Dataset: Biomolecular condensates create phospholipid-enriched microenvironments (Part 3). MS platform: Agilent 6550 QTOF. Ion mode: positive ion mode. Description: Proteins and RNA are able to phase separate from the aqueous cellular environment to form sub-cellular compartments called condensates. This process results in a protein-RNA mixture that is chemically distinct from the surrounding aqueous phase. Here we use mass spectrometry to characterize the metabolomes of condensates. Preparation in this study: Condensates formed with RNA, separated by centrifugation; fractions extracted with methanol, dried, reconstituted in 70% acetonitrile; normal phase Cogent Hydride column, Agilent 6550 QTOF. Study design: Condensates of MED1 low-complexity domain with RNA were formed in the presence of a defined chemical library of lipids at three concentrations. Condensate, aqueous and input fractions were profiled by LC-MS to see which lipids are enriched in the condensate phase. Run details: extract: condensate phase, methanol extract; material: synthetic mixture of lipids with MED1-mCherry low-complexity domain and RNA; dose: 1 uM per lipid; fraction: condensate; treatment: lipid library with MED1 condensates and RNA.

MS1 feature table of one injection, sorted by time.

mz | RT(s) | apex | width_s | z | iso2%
278.232 | 610 | 2.1e4 | 6 | - | -
181.170 | 610 | 1.6e4 | 9 | - | -
198.129 | 610 | 1.5e4 | 6 | - | -
283.206 | 610 | 1.4e4 | 8 | - | -
227.206 | 610 | 1.2e4 | 5 | - | -
282.207 | 611 | 3.9e4 | 9 | - | -
991.672 | 611 | 3.9e4 | 6 | 1 | -
810.413 | 611 | 3.3e4 | 9 | 1 | -
554.393 | 611 | 2.9e4 | 7 | - | -
309.253 | 611 | 2.4e4 | 8 | - | -
412.281 | 611 | 1.6e4 | 8 | - | -
211.181 | 614 | 1.6e4 | 6 | - | -
344.213 | 615 | 3.7e4 | 9 | - | -
309.216 | 615 | 1.9e4 | 7 | - | -
212.119 | 615 | 1.9e4 | 5 | - | -
213.193 | 615 | 1.6e4 | 7 | - | -
246.243 | 616 | 1.3e4 | 4 | - | -
371.075 | 617 | 2.4e4 | 22 | - | -
187.071 | 617 | 1.7e4 | 9 | - | -
167.154 | 618 | 2.1e4 | 8 | - | -
317.068 | 620 | 2.5e4 | 6 | - | -
316.076 | 621 | 3.6e4 | 6 | - | -
921.222 | 621 | 2.8e4 | 4 | - | -
275.176 | 622 | 3.9e4 | 17 | - | -
899.249 | 622 | 3.9e4 | 9 | - | -
233.114 | 624 | 1.7e4 | 18 | - | -
229.155 | 627 | 2.4e4 | 7 | - | -
153.138 | 627 | 1.8e4 | 9 | - | -
369.384 | 627 | 1.8e4 | 5 | - | -
280.209 | 627 | 1.7e4 | 4 | - | -
185.165 | 628 | 3.4e4 | 9 | - | -
222.149 | 628 | 2.9e4 | 9 | - | -
187.144 | 628 | 2.7e4 | 5 | - | -
385.091 | 628 | 2.2e4 | 5 | - | -
143.082 | 629 | 2.7e4 | 20 | - | -
139.089 | 629 | 2.5e4 | 4 | - | -
323.134 | 629 | 1.9e4 | 4 | - | -
369.241 | 630 | 4.3e4 | 11 | - | -
222.115 | 630 | 2.0e4 | 4 | - | -
302.197 | 630 | 1.7e4 | 5 | - | -
326.205 | 631 | 1.8e4 | 7 | - | -
237.221 | 631 | 1.8e4 | 8 | - | -
253.192 | 633 | 2.3e4 | 4 | - | -
125.107 | 634 | 3.2e4 | 11 | - | -
239.212 | 635 | 3.5e4 | 9 | - | -
111.092 | 635 | 2.7e4 | 6 | - | -
166.108 | 636 | 2.4e4 | 4 | - | -
440.278 | 637 | 2.5e4 | 8 | - | -
661.083 | 638 | 2.6e4 | 5 | - | -
681.189 | 639 | 4.3e4 | 4 | - | -
937.208 | 639 | 4.1e4 | 6 | - | -
311.187 | 647 | 2.8e4 | 4 | - | -
624.139 | 657 | 3.2e4 | 6 | - | -
295.202 | 662 | 1.7e4 | 5 | - | -
310.260 | 663 | 2.1e4 | 10 | - | -
182.154 | 663 | 1.5e4 | 6 | - | -
297.181 | 667 | 1.6e4 | 6 | - | -
176.139 | 670 | 2.5e4 | 36 | - | -
279.206 | 670 | 1.9e4 | 18 | - | -
570.360 | 671 | 2.2e4 | 15 | - | -
201.087 | 671 | 1.8e4 | 159 | - | -
131.082 | 671 | 1.2e4 | 9 | - | -
119.089 | 673 | 1.7e4 | 31 | - | -
178.106 | 674 | 1.8e4 | 7 | - | -
202.084 | 674 | 1.2e4 | 5 | - | -
191.103 | 683 | 3.9e4 | 10 | - | -
592.373 | 684 | 2.9e4 | 15 | 2 | -
473.265 | 684 | 1.8e4 | 154 | - | -
336.236 | 684 | 1.1e4 | 112 | - | -
129.066 | 685 | 1.1e4 | 6 | - | -
576.350 | 687 | 1.1e4 | 8 | - | -
614.386 | 696 | 2.6e4 | 18 | 2 | -
143.082 | 704 | 2.0e4 | 226 | - | -
448.140 | 707 | 1.6e4 | 7 | - | -
278.193 | 708 | 2.2e4 | 66 | - | -
636.399 | 712 | 2.4e4 | 18 | 2 | -
60.044 | 712 | 1.5e4 | 151 | - | -
420.332 | 712 | 9.8e3 | 10 | - | -
279.206 | 715 | 1.7e4 | 172 | - | -
922.010 | 715 | 1.1e4 | 83 | - | -
461.359 | 716 | 1.5e4 | 139 | - | -
269.247 | 721 | 8.4e3 | 7 | - | -
658.412 | 722 | 2.3e4 | 16 | 2 | -
412.281 | 722 | 2.2e4 | 143 | - | -
247.167 | 722 | 2.0e4 | 42 | - | -
367.094 | 723 | 3.5e4 | 135 | - | -
102.055 | 723 | 2.6e4 | 11 | - | -
159.076 | 723 | 2.0e4 | 17 | - | -
379.183 | 723 | 1.5e4 | 103 | - | -
247.140 | 723 | 1.1e4 | 8 | - | -
176.139 | 723 | 8.8e3 | 9 | - | -
367.223 | 723 | 8.3e3 | 8 | - | -
173.092 | 725 | 4.2e4 | 140 | - | -
131.081 | 725 | 2.5e4 | 38 | - | -
343.111 | 725 | 1.8e4 | 160 | - | -
367.171 | 725 | 9.5e3 | 11 | - | -
186.088 | 730 | 2.2e4 | 18 | - | -
209.190 | 730 | 9.7e3 | 17 | - | -
371.253 | 732 | 1.6e4 | 156 | - | -
282.229 | 735 | 2.6e4 | 13 | - | -
183.149 | 735 | 2.4e4 | 13 | - | -
680.426 | 735 | 1.7e4 | 16 | 2 | -
60.062 | 736 | 9.1e3 | 10 | - | -
241.216 | 740 | 9.4e3 | 7 | - | -
213.159 | 744 | 1.6e4 | 9 | - | -
209.190 | 744 | 9.6e3 | 8 | - | -
702.438 | 748 | 1.3e4 | 12 | - | -
384.257 | 753 | 3.1e4 | 179 | - | -
190.090 | 754 | 9.4e3 | 7 | - | -
353.235 | 756 | 1.3e4 | 146 | - | -
420.332 | 760 | 1.1e4 | 84 | - | -
263.236 | 761 | 1.3e4 | 133 | - | -
241.216 | 764 | 9.3e3 | 7 | - | -
278.192 | 771 | 1.7e4 | 146 | - | -
370.243 | 773 | 3.9e4 | 174 | - | -
209.154 | 775 | 1.0e4 | 63 | - | -
209.190 | 784 | 1.1e4 | 44 | - | -
330.099 | 789 | 2.0e4 | 166 | - | -
269.139 | 793 | 1.0e4 | 16 | - | -
203.105 | 800 | 2.5e4 | 334 | - | -
233.114 | 806 | 1.3e4 | 165 | - | -
309.206 | 806 | 1.2e4 | 37 | - | -
209.153 | 807 | 1.1e4 | 5 | - | -
252.240 | 808 | 1.2e4 | 105 | - | -
190.091 | 809 | 1.1e4 | 49 | - | -
291.266 | 810 | 1.2e4 | 117 | - | -
161.096 | 811 | 1.3e4 | 103 | - | -
138.091 | 819 | 1.3e4 | 114 | - | -
371.075 | 832 | 3.4e4 | 299 | - | -
233.113 | 833 | 1.2e4 | 11 | - | -
138.091 | 840 | 1.3e4 | 33 | - | -
449.147 | 843 | 3.0e4 | 28 | - | -
449.276 | 847 | 2.1e4 | 26 | - | -
98.071 | 847 | 1.2e4 | 16 | - | -
365.255 | 848 | 4.7e4 | 28 | 1 | -
42.032 | 848 | 4.1e4 | 23 | - | -
555.318 | 848 | 1.3e4 | 23 | - | -
494.335 | 849 | 1.1e4 | 14 | - | -
83.060 | 850 | 1.9e4 | 19 | - | -
425.276 | 850 | 1.1e4 | 18 | - | -
149.059 | 851 | 9.1e3 | 16 | - | -
224.208 | 851 | 7.6e3 | 12 | - | -
58.064 | 852 | 2.4e4 | 23 | - | -
922.010 | 853 | 1.0e4 | 21 | - | -
227.200 | 853 | 9.2e3 | 9 | - | -
249.221 | 853 | 8.6e3 | 16 | - | -
269.248 | 853 | 7.8e3 | 8 | - | -
481.302 | 854 | 1.5e4 | 21 | - | -
235.170 | 855 | 1.7e4 | 223 | - | -
463.292 | 855 | 9.7e3 | 15 | - | -
279.160 | 857 | 1.7e4 | 202 | - | -
209.190 | 863 | 1.2e4 | 27 | - | -
209.153 | 864 | 1.1e4 | 27 | - | -
252.240 | 866 | 1.1e4 | 27 | - | -
161.096 | 871 | 1.4e4 | 40 | - | -
323.135 | 879 | 3.0e4 | 330 | - | -
129.066 | 880 | 1.5e4 | 20 | - | -
147.113 | 886 | 2.3e4 | 14 | - | -
279.160 | 888 | 1.5e4 | 8 | - | -
187.071 | 906 | 4.7e4 | 114 | - | -
235.170 | 908 | 1.6e4 | 12 | - | -
261.108 | 925 | 2.2e4 | 114 | - | -
279.160 | 929 | 1.6e4 | 11 | - | -
279.160 | 946 | 1.7e4 | 7 | - | -
131.081 | 950 | 2.9e4 | 90 | - | -
310.122 | 951 | 3.4e4 | 129 | - | -
119.082 | 951 | 3.0e4 | 17 | - | -
306.130 | 953 | 2.9e4 | 137 | - | -
238.116 | 954 | 2.9e4 | 279 | - | -
630.156 | 998 | 8.0e3 | 24 | - | -
241.216 | 1001 | 8.0e3 | 166 | - | -
629.153 | 1004 | 3.1e4 | 45 | - | -
327.209 | 1005 | 9.4e3 | 60 | - | -
342.226 | 1006 | 5.9e3 | 7 | - | -
185.164 | 1007 | 1.1e4 | 33 | - | -
323.185 | 1007 | 6.8e3 | 9 | - | -
332.103 | 1010 | 1.1e4 | 39 | - | -
215.128 | 1011 | 6.2e3 | 9 | - | -
407.073 | 1015 | 1.0e4 | 39 | - | -
652.137 | 1018 | 6.5e3 | 46 | - | -
379.182 | 1020 | 1.2e4 | 37 | - | -
177.088 | 1020 | 7.6e3 | 40 | - | -
651.134 | 1022 | 2.4e4 | 159 | - | -
328.112 | 1022 | 1.7e4 | 51 | - | -
412.281 | 1023 | 1.2e4 | 50 | - | -
327.257 | 1024 | 6.5e3 | 19 | - | -
269.247 | 1028 | 6.5e3 | 56 | - | -
413.275 | 1029 | 5.3e3 | 15 | - | -
673.116 | 1031 | 1.9e4 | 153 | - | -
345.117 | 1031 | 1.6e4 | 46 | - | -
395.255 | 1031 | 4.7e3 | 26 | - | -
313.273 | 1033 | 4.7e3 | 63 | - | -
60.044 | 1034 | 5.5e3 | 107 | - | -
296.209 | 1034 | 4.8e3 | 45 | - | -
368.255 | 1035 | 3.8e4 | 201 | - | -
371.317 | 1035 | 4.2e3 | 31 | - | -
660.082 | 1036 | 5.2e3 | 36 | - | -
269.174 | 1038 | 5.3e3 | 26 | - | -
283.263 | 1038 | 5.0e3 | 33 | - | -
335.331 | 1038 | 4.5e3 | 11 | - | -
299.257 | 1038 | 4.2e3 | 17 | - | -
219.102 | 1038 | 3.2e3 | 33 | - | -
273.180 | 1038 | 3.2e3 | 11 | - | -
355.225 | 1040 | 3.2e3 | 45 | - | -
630.156 | 1040 | 3.0e3 | 21 | - | -
129.101 | 1040 | 2.6e3 | 29 | - | -
386.261 | 1040 | 2.5e3 | 5 | - | -
313.235 | 1040 | 8.4e3 | 11 | - | -
344.015 | 1041 | 9.9e3 | 41 | - | -
682.064 | 1041 | 6.3e3 | 34 | - | -
191.107 | 1041 | 3.6e3 | 27 | - | -
185.117 | 1041 | 2.3e3 | 7 | - | -
123.081 | 1042 | 2.3e3 | 14 | - | -
385.132 | 1042 | 2.0e3 | 10 | - | -
239.199 | 1043 | 2.9e3 | 80 | - | -
341.306 | 1043 | 2.5e3 | 14 | - | -
207.136 | 1043 | 1.9e3 | 17 | - | -
473.265 | 1044 | 8.3e3 | 146 | - | -
704.046 | 1044 | 7.6e3 | 38 | - | -
185.159 | 1044 | 3.9e3 | 13 | - | -
271.199 | 1044 | 3.5e3 | 15 | - | -
243.167 | 1044 | 2.0e3 | 16 | - | -
665.150 | 1046 | 5.3e3 | 103 | - | -
313.198 | 1046 | 5.1e3 | 9 | - | -
359.184 | 1046 | 4.4e3 | 22 | - | -
399.319 | 1046 | 3.5e3 | 43 | - | -
638.100 | 1046 | 3.3e3 | 25 | - | -
275.169 | 1046 | 3.0e3 | 36 | - | -
230.176 | 1046 | 2.6e3 | 13 | - | -
387.284 | 1046 | 2.5e3 | 10 | - | -
327.079 | 1046 | 2.4e3 | 15 | - | -
308.300 | 1046 | 2.3e3 | 16 | - | -
175.111 | 1046 | 2.2e3 | 10 | - | -
273.218 | 1047 | 3.2e3 | 20 | - | -
340.082 | 1047 | 2.8e3 | 31 | - | -
471.976 | 1047 | 2.7e3 | 39 | - | -
354.284 | 1047 | 2.6e3 | 10 | - | -
401.300 | 1047 | 2.4e3 | 29 | - | -
1062.083 | 1047 | 2.1e3 | 16 | - | -
205.046 | 1047 | 1.7e3 | 7 | - | -
299.223 | 1048 | 6.5e3 | 25 | - | -
210.120 | 1048 | 3.5e3 | 38 | - | -
278.145 | 1048 | 2.7e3 | 7 | - | -
355.234 | 1048 | 2.6e3 | 11 | - | -
382.242 | 1048 | 2.3e3 | 7 | - | -
270.174 | 1048 | 2.1e3 | 14 | - | -
301.250 | 1048 | 1.9e3 | 12 | - | -
324.002 | 1049 | 3.3e3 | 37 | - | -
354.241 | 1049 | 2.7e3 | 13 | - | -
309.280 | 1049 | 2.4e3 | 26 | - | -
401.265 | 1049 | 2.3e3 | 12 | - | -
305.282 | 1049 | 1.8e3 | 6 | - | -
335.181 | 1050 | 9.2e3 | 52 | 1 | -
238.143 | 1050 | 3.9e3 | 47 | - | -
275.165 | 1050 | 3.4e3 | 11 | - | -
203.144 | 1050 | 2.6e3 | 26 | - | -
365.264 | 1050 | 2.4e3 | 18 | - | -
357.237 | 1050 | 2.0e3 | 17 | - | -
366.097 | 1050 | 1.9e3 | 6 | - | -
292.275 | 1050 | 1.9e3 | 9 | - | -
389.974 | 1051 | 3.5e4 | 44 | 1 | -
726.028 | 1051 | 7.3e3 | 44 | - | -
341.241 | 1051 | 3.2e3 | 16 | - | -
302.020 | 1052 | 5.3e3 | 36 | - | -
341.276 | 1052 | 4.2e3 | 16 | - | -
280.202 | 1052 | 2.7e3 | 7 | - | -
201.112 | 1052 | 2.3e3 | 17 | - | -
365.996 | 1053 | 4.5e3 | 39 | - | -
273.178 | 1053 | 3.7e3 | 41 | - | -
253.107 | 1053 | 3.4e3 | 52 | - | -
286.209 | 1053 | 2.8e3 | 21 | - | -
145.098 | 1053 | 2.6e3 | 27 | - | -
386.262 | 1053 | 2.5e3 | 9 | - | -
193.124 | 1053 | 2.1e3 | 9 | - | -
397.270 | 1053 | 2.0e3 | 14 | - | -
102.091 | 1053 | 1.9e3 | 10 | - | -
292.920 | 1053 | 1.9e3 | 9 | - | -
348.014 | 1054 | 4.2e3 | 34 | - | -
235.203 | 1054 | 2.7e3 | 23 | - | -
227.128 | 1054 | 2.4e3 | 8 | - | -
400.253 | 1054 | 2.2e3 | 22 | - | -
748.010 | 1055 | 5.3e3 | 37 | - | -
487.303 | 1056 | 2.6e3 | 52 | - | -
748.483 | 1056 | 2.6e3 | 34 | - | -
357.310 | 1056 | 2.2e3 | 19 | - | -
705.048 | 1056 | 2.0e3 | 17 | - | -
345.275 | 1056 | 1.8e3 | 7 | - | -
185.157 | 1057 | 3.2e3 | 36 | - | -
292.192 | 1057 | 3.2e3 | 66 | - | -
278.149 | 1057 | 2.9e3 | 7 | - | -
286.239 | 1057 | 2.1e3 | 10 | - | -
385.341 | 1057 | 2.0e3 | 31 | - | -
368.995 | 1058 | 1.1e4 | 40 | - | -
195.137 | 1058 | 3.5e3 | 33 | - | -
769.992 | 1058 | 3.0e3 | 45 | - | -
386.264 | 1058 | 2.7e3 | 8 | - | -
344.225 | 1058 | 2.4e3 | 19 | - | -
507.943 | 1059 | 8.1e3 | 42 | - | -
299.227 | 1059 | 6.7e3 | 11 | - | -
232.155 | 1059 | 2.7e3 | 36 | - | -
361.046 | 1059 | 2.6e3 | 22 | - | -
278.266 | 1059 | 2.6e3 | 25 | - | -
250.184 | 1059 | 2.5e3 | 19 | - | -
336.078 | 1059 | 2.0e3 | 13 | - | -
198.985 | 1059 | 1.9e3 | 16 | - | -
319.152 | 1059 | 1.8e3 | 4 | - | -
371.286 | 1060 | 3.8e3 | 7 | - | -
233.191 | 1060 | 2.7e3 | 35 | - | -
373.267 | 1060 | 2.7e3 | 22 | - | -
115.086 | 1060 | 2.5e3 | 16 | - | -
239.090 | 1060 | 2.4e3 | 47 | - | -
385.132 | 1060 | 2.3e3 | 17 | - | -
443.343 | 1060 | 2.3e3 | 11 | - | -
231.096 | 1060 | 2.2e3 | 14 | - | -
260.163 | 1060 | 2.1e3 | 11 | - | -
217.105 | 1061 | 3.9e3 | 50 | - | -
339.038 | 1061 | 3.7e3 | 88 | - | -
289.243 | 1061 | 3.0e3 | 21 | - | -
314.238 | 1061 | 2.9e3 | 31 | - | -
397.341 | 1061 | 2.9e3 | 23 | - | -
245.078 | 1061 | 2.2e3 | 14 | - | -
171.102 | 1062 | 2.0e3 | 5 | - | -
382.243 | 1062 | 1.9e3 | 16 | - | -
287.197 | 1063 | 3.4e3 | 27 | - | -
259.192 | 1063 | 3.0e3 | 5 | - | -
271.200 | 1064 | 3.1e3 | 26 | - | -
318.915 | 1064 | 2.7e3 | 27 | - | -
353.083 | 1064 | 2.0e3 | 6 | - | -
133.097 | 1065 | 1.9e4 | 23 | - | -
292.278 | 1065 | 2.4e3 | 8 | - | -
210.156 | 1065 | 2.3e3 | 8 | - | -
387.286 | 1065 | 2.0e3 | 14 | - | -
740.063 | 1066 | 3.2e3 | 82 | - | -
275.124 | 1067 | 2.5e3 | 26 | - | -
298.243 | 1067 | 2.4e3 | 34 | - | -
322.294 | 1067 | 2.2e3 | 4 | - | -
201.112 | 1068 | 2.8e3 | 14 | - | -
280.202 | 1068 | 2.5e3 | 9 | - | -
215.164 | 1069 | 2.6e3 | 11 | - | -
181.085 | 1069 | 2.3e3 | 17 | - | -
205.045 | 1069 | 2.1e3 | 9 | - | -
308.301 | 1069 | 1.9e3 | 11 | - | -
147.113 | 1070 | 4.3e4 | 28 | - | -
76.997 | 1070 | 1.4e4 | 80 | - | -
256.999 | 1070 | 3.4e3 | 44 | - | -
270.173 | 1070 | 2.0e3 | 7 | - | -
263.163 | 1071 | 4.1e3 | 90 | - | -
397.342 | 1071 | 2.3e3 | 17 | - | -
128.953 | 1072 | 8.1e3 | 59 | - | -
153.063 | 1072 | 7.6e3 | 103 | - | -
356.153 | 1072 | 4.2e3 | 79 | - | -
305.208 | 1072 | 3.4e3 | 85 | - | -
493.039 | 1072 | 3.3e3 | 58 | - | -
327.079 | 1072 | 3.0e3 | 25 | - | -
365.257 | 1072 | 2.7e3 | 8 | - | -
183.970 | 1072 | 2.1e3 | 7 | - | -
355.325 | 1072 | 2.1e3 | 8 | - | -
167.079 | 1073 | 5.4e3 | 93 | - | -
343.257 | 1073 | 3.8e3 | 25 | - | -
286.238 | 1073 | 2.1e3 | 7 | - | -
305.271 | 1073 | 1.9e3 | 13 | - | -
184.968 | 1074 | 6.2e3 | 79 | - | -
718.082 | 1074 | 4.0e3 | 83 | - | -
148.116 | 1074 | 3.4e3 | 28 | - | -
328.254 | 1074 | 3.1e3 | 55 | - | -
155.075 | 1074 | 2.4e3 | 14 | - | -
353.174 | 1074 | 2.4e3 | 21 | - | -
403.008 | 1075 | 1.8e4 | 64 | - | -
241.004 | 1075 | 1.8e4 | 52 | - | -
321.240 | 1075 | 5.5e3 | 87 | - | -
300.939 | 1075 | 3.5e3 | 66 | - | -
259.204 | 1075 | 3.5e3 | 14 | - | -
185.118 | 1075 | 2.8e3 | 40 | - | -
369.168 | 1076 | 7.7e3 | 57 | - | -
240.919 | 1076 | 7.2e3 | 57 | - | -
313.064 | 1076 | 5.4e3 | 68 | - | -
287.235 | 1076 | 4.3e3 | 25 | - | -
323.156 | 1076 | 3.1e3 | 10 | - | -
175.111 | 1076 | 2.3e3 | 9 | - | -
477.045 | 1077 | 6.0e3 | 56 | - | -
457.042 | 1077 | 5.4e3 | 72 | - | -
731.096 | 1077 | 4.3e3 | 79 | - | -
361.022 | 1077 | 2.1e3 | 40 | - | -
695.098 | 1078 | 1.6e4 | 131 | - | -
433.005 | 1078 | 9.6e3 | 46 | - | -
88.978 | 1078 | 5.6e3 | 72 | - | -
762.044 | 1078 | 2.7e3 | 37 | - | -
326.938 | 1078 | 2.2e3 | 10 | - | -
373.269 | 1078 | 2.1e3 | 17 | - | -
226.988 | 1079 | 1.7e4 | 57 | - | -
187.999 | 1079 | 1.4e4 | 62 | - | -
393.297 | 1079 | 4.1e3 | 91 | - | -
280.205 | 1079 | 3.0e3 | 26 | - | -
361.161 | 1079 | 2.6e3 | 13 | - | -
322.295 | 1079 | 2.4e3 | 5 | - | -
567.015 | 1079 | 2.1e3 | 12 | - | -
355.150 | 1080 | 1.9e4 | 92 | - | -
382.028 | 1080 | 6.9e3 | 72 | - | -
501.006 | 1080 | 5.5e3 | 58 | - | -
449.000 | 1080 | 3.6e3 | 43 | - | -
